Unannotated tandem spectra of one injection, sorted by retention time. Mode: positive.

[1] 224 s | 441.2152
strong (>30%): 99.0430 109.0620 132.0980 143.0610 183.1409 211.1219 211.1403 234.0825 247.0542 247.1440 249.1649 255.1248 261.1243 299.0467

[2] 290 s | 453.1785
strong (>30%): 95.0764 95.0826 95.0888 123.0750 173.0896 201.1113 220.9977 228.1448 231.0220 257.1474 285.1435 299.0906 317.0351 317.0803

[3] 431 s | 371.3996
strong (>30%): 107.0813 113.0439 113.0507 113.0574 113.0642 159.1128 159.1208 187.1503 197.1323 235.1427 261.1549 279.1589 279.1695 279.1801

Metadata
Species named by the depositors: Fungi
Mass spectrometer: micrOTOF
Preparation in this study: Crude extracts of fungal pure cultures analysed by UPLC-HR-ESI-MS/MS on a micrOTOF instrument.
Setting: root endosphere of plants, Europe
Method: UPLC-HR-ESI-MS/MS micrOTOF
Material: crude extract of pure culture
Study: Metabolomics-based chemotaxonomy of root endophytic fungi - UPLC-HR-ESI-MS/MS dataset
